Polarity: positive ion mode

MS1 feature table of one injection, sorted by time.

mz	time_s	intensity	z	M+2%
149.136	428	3.9e1	-	-
352.234	428	2.5e1	-	-
159.122	428	1.8e1	-	-
425.167	428	7.9e0	-	-
111.525	428	1.1e1	-	-
257.196	429	2.2e1	-	-
301.077	429	2.2e1	-	-
235.180	429	1.2e1	-	-
107.079	429	9.4e0	-	-
112.520	430	1.0e1	-	-
156.007	430	8.1e0	-	-
259.907	430	6.1e0	-	-
102.025	432	5.1e0	-	-
385.171	432	1.8e1	-	-
149.141	432	1.7e1	-	-
266.071	433	3.3e1	-	-
143.962	433	1.1e1	-	-
101.063	433	4.4e0	-	-
131.976	434	5.1e0	-	-
112.020	435	4.1e1	-	-
171.998	435	1.1e1	-	-
165.988	436	7.1e0	-	-
127.973	436	6.1e0	-	-
124.966	436	3.0e0	-	-
113.018	436	1.1e1	-	-
126.958	437	1.0e1	-	-
159.968	437	1.6e1	-	-
131.974	438	8.1e0	-	-
156.966	438	5.1e0	-	-
109.027	438	4.1e0	-	-
112.968	439	1.1e1	-	-
124.966	439	3.0e0	-	-
182.991	440	3.3e1	-	-
169.986	440	1.9e1	-	-
117.940	440	7.1e0	-	-
100.016	440	5.1e0	-	-
160.981	440	4.7e0	-	-
112.520	441	9.1e0	-	-
111.989	442	1.7e1	-	-
303.884	443	8.1e0	-	-
432.112	443	4.1e0	-	-
184.992	444	1.3e1	-	-
121.127	444	5.1e0	-	-
126.962	445	6.1e0	-	-
130.012	445	7.1e0	-	-
107.077	445	6.1e0	-	-
111.516	447	8.4e0	-	-
153.983	447	7.1e0	-	-
117.939	447	5.1e0	-	-
110.022	447	2.7e1	-	-
143.964	447	1.4e1	-	-
142.969	448	1.5e1	-	-
100.512	448	2.4e1	-	-
201.015	449	3.9e1	-	-
115.966	449	1.5e1	-	-
211.130	449	1.1e1	-	-
115.970	449	2.1e1	-	-
283.070	449	2.1e1	-	-
186.967	450	3.9e1	-	-
126.967	450	6.1e0	-	-
145.937	451	1.0e1	-	-
241.898	451	1.3e1	-	-
303.903	451	4.1e0	-	-
717.412	452	3.1e1	-	-
159.125	452	2.2e1	-	-
196.151	453	2.7e1	-	-
111.987	453	1.7e1	-	-
348.283	453	1.7e1	-	-
135.119	453	1.5e1	-	-
167.147	453	1.2e1	-	-
171.106	453	1.0e1	-	-
384.176	453	8.1e0	-	-
126.978	454	4.1e0	-	-
612.314	454	2.8e1	-	-
325.102	454	7.1e0	-	-
135.123	455	1.4e1	-	-
211.136	455	1.1e1	-	-
125.099	455	8.1e0	-	-
366.166	456	4.2e1	-	-
176.080	456	4.1e0	-	-
111.983	457	1.9e1	-	-
153.131	457	5.1e0	-	-
185.987	458	2.0e1	-	-
114.971	458	1.0e1	-	-
238.072	459	3.2e1	-	-
391.285	459	7.1e0	-	-
155.007	459	3.5e1	-	-
238.079	459	2.4e1	-	-
269.090	460	2.2e1	-	-
354.251	460	6.1e0	-	-
149.134	460	2.1e1	-	-
149.957	460	9.3e0	-	-
143.000	460	4.1e0	-	-
353.239	461	3.4e1	-	-
159.120	461	1.1e1	-	-
113.019	461	1.0e1	-	-
367.163	461	8.1e0	-	-
273.098	461	6.0e0	-	-
115.969	461	2.0e1	-	-
177.135	461	1.3e1	-	-
